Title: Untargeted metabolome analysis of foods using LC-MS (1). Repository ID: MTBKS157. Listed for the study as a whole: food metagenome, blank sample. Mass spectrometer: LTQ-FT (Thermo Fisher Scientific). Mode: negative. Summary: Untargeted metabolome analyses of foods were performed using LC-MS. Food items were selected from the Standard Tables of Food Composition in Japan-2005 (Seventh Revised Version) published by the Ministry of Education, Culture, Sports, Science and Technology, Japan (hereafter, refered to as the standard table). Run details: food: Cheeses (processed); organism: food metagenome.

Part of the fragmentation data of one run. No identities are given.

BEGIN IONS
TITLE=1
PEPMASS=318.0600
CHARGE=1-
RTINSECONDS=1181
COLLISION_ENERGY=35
282.1144 100
END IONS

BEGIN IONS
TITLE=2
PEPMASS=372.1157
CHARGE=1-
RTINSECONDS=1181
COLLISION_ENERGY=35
282.1664 100
END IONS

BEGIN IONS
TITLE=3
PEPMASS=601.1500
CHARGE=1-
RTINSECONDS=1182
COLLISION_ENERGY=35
241.1303 37
243.2070 12
282.1595 79
318.0970 100
340.2317 14
565.1032 50
582.3286 11
583.3652 20
END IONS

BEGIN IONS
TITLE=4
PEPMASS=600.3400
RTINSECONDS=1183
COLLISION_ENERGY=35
197.1154 14
241.2088 100
243.2111 35
244.2812 6
259.2130 8
340.2134 46
358.3788 5
453.3447 13
469.1715 6
582.2519 26
583.3823 47
END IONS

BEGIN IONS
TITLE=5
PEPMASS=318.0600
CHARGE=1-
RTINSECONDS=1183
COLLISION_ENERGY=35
282.1115 100
END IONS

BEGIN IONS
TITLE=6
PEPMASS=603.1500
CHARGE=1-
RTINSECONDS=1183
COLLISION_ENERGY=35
282.1110 100
283.1502 26
318.0186 37
319.0902 41
320.0789 85
565.0797 41
566.0455 27
567.0384 9
585.4900 8
END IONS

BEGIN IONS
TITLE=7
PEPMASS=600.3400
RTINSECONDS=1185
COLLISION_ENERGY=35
197.1295 15
241.2021 100
243.2725 31
244.2484 7
259.1443 7
340.3220 43
358.3071 5
452.2736 6
453.3738 8
469.2526 8
582.4520 32
583.4687 51
END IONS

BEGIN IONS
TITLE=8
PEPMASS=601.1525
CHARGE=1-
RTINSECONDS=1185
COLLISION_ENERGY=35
282.1491 100
283.1561 24
318.0362 33
319.0733 39
320.0816 92
565.0823 40
566.1413 32
567.2087 7
584.4048 6
585.3196 13
END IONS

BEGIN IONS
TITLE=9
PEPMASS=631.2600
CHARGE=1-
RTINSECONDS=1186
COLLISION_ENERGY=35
467.2039 5
595.2692 16
613.2802 100
END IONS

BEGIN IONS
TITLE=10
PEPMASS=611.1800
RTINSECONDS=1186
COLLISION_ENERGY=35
326.2913 14
493.4897 9
531.2876 7
547.4802 11
553.3754 8
561.4464 15
565.0614 100
566.3229 8
567.2759 16
574.5999 18
575.3415 10
592.6898 13
594.1086 8
602.5703 7
END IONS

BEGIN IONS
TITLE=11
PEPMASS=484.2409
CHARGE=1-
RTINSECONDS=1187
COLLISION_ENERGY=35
227.1624 5
238.0916 5
293.1866 5
294.2492 6
337.2268 15
355.3731 100
END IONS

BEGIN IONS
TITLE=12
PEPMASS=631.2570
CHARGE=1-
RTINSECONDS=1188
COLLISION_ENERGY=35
369.2493 5
467.3970 5
595.3401 14
613.3368 100
END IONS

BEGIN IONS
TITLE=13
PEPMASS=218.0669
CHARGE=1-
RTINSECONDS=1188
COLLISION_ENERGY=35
88.9664 8
127.9537 69
174.1393 7
199.9650 100
END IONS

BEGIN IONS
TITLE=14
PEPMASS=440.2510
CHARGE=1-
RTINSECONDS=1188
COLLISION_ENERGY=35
184.1310 5
210.1586 27
211.1629 11
228.1478 27
325.3324 66
337.2895 7
380.3743 5
401.9035 7
422.3258 100
END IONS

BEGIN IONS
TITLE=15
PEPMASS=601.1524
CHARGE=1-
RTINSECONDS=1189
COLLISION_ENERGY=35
282.1784 95
283.0988 14
284.3116 10
318.0071 38
318.9521 46
320.0491 100
386.3183 13
474.3522 16
559.4735 9
565.0475 66
566.1497 27
567.1741 15
584.3918 32
585.3967 36
END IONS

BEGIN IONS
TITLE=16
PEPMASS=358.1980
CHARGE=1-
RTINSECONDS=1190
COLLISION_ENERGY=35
127.9190 40
130.0635 6
146.0923 6
209.1698 34
218.1415 7
229.2053 100
240.1146 11
313.2090 4
314.2834 22
END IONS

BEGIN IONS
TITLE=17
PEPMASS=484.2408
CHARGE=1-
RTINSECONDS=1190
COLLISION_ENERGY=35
227.1706 5
238.2058 6
293.2773 5
294.2772 6
337.2540 14
355.2491 100
END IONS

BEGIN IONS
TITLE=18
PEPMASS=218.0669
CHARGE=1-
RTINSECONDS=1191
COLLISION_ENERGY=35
88.9507 7
127.9473 71
174.1117 6
199.9622 100
END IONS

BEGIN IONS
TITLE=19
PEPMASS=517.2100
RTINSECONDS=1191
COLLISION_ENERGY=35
257.1139 5
370.2251 7
388.2960 13
499.2981 100
END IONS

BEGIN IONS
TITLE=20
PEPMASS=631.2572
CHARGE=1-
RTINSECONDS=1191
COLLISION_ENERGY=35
369.3305 5
467.2836 7
595.2664 17
613.2938 100
END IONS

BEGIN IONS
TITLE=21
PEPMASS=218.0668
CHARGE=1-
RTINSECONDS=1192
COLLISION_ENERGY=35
127.9445 70
174.0292 7
199.9449 100
END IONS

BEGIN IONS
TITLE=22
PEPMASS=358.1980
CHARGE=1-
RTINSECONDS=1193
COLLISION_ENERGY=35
128.0106 47
130.0948 6
146.0211 5
209.1159 39
218.1030 23
229.1416 100
240.0675 40
314.2383 23
340.1893 5
END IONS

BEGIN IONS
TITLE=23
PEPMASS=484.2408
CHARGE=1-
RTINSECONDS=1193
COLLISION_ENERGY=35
227.1647 5
293.3457 5
294.3246 7
337.2515 16
355.2495 100
END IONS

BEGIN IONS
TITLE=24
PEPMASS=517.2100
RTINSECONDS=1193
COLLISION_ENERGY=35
257.0918 7
370.2692 9
388.3755 15
499.2930 100
END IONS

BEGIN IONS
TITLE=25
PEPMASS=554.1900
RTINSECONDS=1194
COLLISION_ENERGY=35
196.9411 5
217.0461 20
256.1757 9
283.2138 16
297.1099 8
309.1241 9
327.1924 82
431.3480 16
455.2969 9
456.3223 100
535.2451 7
536.1885 9
END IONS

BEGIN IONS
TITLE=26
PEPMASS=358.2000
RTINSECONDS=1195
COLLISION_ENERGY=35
127.9482 46
129.9866 6
146.0391 5
209.0561 36
218.0316 32
229.1503 100
240.0635 65
314.2459 17
340.2589 5
END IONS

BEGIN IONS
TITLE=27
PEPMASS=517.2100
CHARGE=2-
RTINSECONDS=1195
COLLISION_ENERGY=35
257.1694 6
370.2817 6
388.2241 15
499.3052 100
END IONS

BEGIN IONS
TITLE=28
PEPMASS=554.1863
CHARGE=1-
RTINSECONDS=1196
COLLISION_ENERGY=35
217.1893 25
238.2522 5
256.1792 4
283.2469 16
297.2723 8
309.2216 5
327.1933 90
431.3499 16
455.1580 8
456.2067 100
510.2886 4
518.1509 4
535.0979 10
536.4953 8
END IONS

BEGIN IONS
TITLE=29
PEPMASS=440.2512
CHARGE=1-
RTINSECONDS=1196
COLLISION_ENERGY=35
184.0882 8
210.0917 38
211.1633 18
228.2254 42
300.0484 7
307.3491 10
310.8362 16
325.3384 91
337.3357 8
380.2841 5
402.1814 8
422.2633 100
END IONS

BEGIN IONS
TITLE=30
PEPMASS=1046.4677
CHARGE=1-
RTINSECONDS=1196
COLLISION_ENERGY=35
744.5099 8
762.5100 28
930.5015 13
931.6265 5
948.5535 100
END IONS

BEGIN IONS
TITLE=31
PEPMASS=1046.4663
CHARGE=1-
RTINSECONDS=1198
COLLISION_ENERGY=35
744.4230 7
762.4495 30
930.4954 11
948.4890 100
END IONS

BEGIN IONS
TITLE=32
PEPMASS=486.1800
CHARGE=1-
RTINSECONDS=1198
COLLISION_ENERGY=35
167.1074 5
211.1323 5
238.1738 14
256.2264 14
277.2601 5
295.2815 8
313.1542 72
321.1284 17
338.2684 4
355.2543 9
357.2395 100
441.7086 7
442.3470 87
468.4038 5
END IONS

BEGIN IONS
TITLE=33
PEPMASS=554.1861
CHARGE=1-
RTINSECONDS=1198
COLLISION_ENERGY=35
217.2065 29
256.1403 6
283.2379 21
309.2792 12
326.3082 10
327.2183 99
431.3344 22
455.7375 31
456.3969 100
474.3058 5
505.5904 7
510.3738 13
517.9162 9
536.3044 11
END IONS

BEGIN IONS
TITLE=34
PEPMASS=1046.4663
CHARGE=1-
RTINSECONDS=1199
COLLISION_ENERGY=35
744.5123 5
745.4020 5
762.4944 28
763.4768 23
930.5116 8
931.5287 14
932.5880 6
948.5375 92
949.5038 100
END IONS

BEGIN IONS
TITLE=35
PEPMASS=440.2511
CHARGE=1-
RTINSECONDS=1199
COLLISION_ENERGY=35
184.1049 23
210.0943 14
211.1412 26
228.1265 22
300.0706 7
307.2076 16
310.9078 8
325.3329 82
337.2862 8
396.8269 13
402.4552 6
404.2248 9
422.3159 100
END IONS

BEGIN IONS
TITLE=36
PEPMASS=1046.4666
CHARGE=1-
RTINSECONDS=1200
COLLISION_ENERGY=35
744.5446 6
762.5190 29
930.5321 10
931.6232 5
948.5131 100
END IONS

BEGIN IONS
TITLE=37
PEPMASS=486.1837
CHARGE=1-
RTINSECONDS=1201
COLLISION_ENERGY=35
167.1162 4
238.0687 13
256.1596 11
295.2490 7
313.1874 48
321.1375 11
355.3403 6
357.0735 100
442.2650 79
END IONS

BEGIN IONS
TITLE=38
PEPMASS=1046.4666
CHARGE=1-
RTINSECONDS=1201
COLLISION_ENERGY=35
744.4760 6
762.5176 27
763.6075 15
930.4727 7
931.5052 12
948.5206 100
949.5177 73
END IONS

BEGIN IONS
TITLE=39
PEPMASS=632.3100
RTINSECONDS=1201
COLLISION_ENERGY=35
596.2464 10
597.3371 71
613.4639 14
614.3936 100
END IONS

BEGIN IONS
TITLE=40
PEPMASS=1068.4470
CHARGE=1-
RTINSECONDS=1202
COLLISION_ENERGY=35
762.5119 9
784.4836 15
948.6071 17
970.5106 100
1050.3962 14
END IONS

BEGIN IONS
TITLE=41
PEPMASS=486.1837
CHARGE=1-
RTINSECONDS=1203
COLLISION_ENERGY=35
167.0897 5
211.0320 4
238.2487 13
256.2257 14
295.0667 8
313.2081 55
321.2057 12
355.2942 6
357.2837 100
442.1890 88
468.1021 6
END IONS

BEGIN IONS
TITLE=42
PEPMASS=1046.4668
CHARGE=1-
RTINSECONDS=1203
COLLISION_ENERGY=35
744.4255 5
745.4857 6
762.4966 22
763.6082 23
930.5541 8
931.5475 13
932.5743 5
948.5245 78
949.6162 100
END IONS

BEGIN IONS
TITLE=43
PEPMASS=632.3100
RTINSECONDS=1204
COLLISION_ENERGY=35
596.2501 10
597.4302 71
613.5073 14
614.3651 100
END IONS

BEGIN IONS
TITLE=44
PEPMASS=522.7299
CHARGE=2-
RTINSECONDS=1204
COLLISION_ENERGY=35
948.4899 15
949.5430 6
966.6153 100
967.6788 30
END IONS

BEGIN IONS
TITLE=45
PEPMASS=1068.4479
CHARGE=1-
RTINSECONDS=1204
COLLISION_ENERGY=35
762.4130 6
784.5486 21
948.5524 19
970.5966 100
1050.4401 12
END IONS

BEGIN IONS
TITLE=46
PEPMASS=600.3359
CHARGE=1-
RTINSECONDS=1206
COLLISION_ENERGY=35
197.0647 8
218.0704 5
224.1435 6
241.1493 100
243.2590 36
244.2330 6
259.1867 7
340.2849 47
358.3087 7
453.3194 14
564.1722 6
582.3546 31
583.3563 48
END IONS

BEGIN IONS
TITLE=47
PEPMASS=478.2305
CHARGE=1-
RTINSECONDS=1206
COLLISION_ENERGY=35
221.1472 9
349.2624 100
END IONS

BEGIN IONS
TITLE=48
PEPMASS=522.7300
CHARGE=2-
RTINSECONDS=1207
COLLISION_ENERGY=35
513.8543 4
948.5061 15
949.6674 5
966.5670 100
967.6839 47
END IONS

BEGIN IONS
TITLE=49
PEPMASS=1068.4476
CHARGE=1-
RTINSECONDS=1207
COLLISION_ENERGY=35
762.5118 9
784.4408 20
948.4758 15
970.5195 100
1050.4364 13
END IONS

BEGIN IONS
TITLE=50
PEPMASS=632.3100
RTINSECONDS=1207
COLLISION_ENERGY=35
595.2587 5
596.3034 6
597.3536 72
613.4822 47
614.3558 100
END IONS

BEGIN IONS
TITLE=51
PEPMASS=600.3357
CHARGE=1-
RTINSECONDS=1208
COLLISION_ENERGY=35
197.1162 10
224.1722 7
241.1938 100
243.2453 38
244.1802 9
259.1453 10
340.2791 52
358.3052 8
453.4171 11
510.1677 7
582.3538 24
583.4337 49
END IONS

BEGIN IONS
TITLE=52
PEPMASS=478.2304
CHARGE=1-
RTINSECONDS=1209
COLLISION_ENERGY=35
221.0583 10
349.2563 100
END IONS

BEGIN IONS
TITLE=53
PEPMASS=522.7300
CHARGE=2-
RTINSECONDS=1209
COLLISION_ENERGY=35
513.7027 5
948.5203 13
949.6179 5
966.5956 100
967.5674 32
END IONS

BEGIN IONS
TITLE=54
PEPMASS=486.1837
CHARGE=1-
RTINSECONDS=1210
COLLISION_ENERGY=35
167.1132 5
238.0636 14
256.1876 11
294.9890 10
313.1543 57
314.2516 22
321.2296 12
322.1312 6
357.2021 100
358.1754 43
442.2378 76
443.3532 47
468.2448 5
469.2867 6
END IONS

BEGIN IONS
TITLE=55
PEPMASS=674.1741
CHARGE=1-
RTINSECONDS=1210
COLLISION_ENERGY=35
364.2059 12
399.2315 6
403.1829 79
429.0892 19
447.1898 19
532.2430 12
576.2874 100
655.7057 5
END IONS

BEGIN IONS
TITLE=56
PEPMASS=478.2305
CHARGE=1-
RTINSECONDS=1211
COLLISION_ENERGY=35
221.1654 8
349.2717 100
END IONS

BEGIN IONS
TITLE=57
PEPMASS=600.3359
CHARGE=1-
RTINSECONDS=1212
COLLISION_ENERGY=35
197.2229 8
224.1819 6
241.1128 100
243.1982 31
259.3224 9
340.1736 56
358.3602 7
453.3791 15
510.3268 6
560.2631 5
565.2479 5
582.3887 33
583.3883 65
END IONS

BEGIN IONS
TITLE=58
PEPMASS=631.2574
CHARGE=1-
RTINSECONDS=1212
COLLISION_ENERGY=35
369.3396 6
467.3459 5
595.3901 18
613.2822 100
END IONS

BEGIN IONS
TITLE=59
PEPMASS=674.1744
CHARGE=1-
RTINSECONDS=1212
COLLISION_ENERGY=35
316.0988 5
364.2139 9
399.2333 5
403.1532 92
429.1841 19
447.1485 26
532.2502 17
576.2394 100
END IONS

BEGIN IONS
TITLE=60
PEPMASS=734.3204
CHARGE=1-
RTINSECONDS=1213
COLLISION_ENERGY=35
531.3715 100
715.3793 6
END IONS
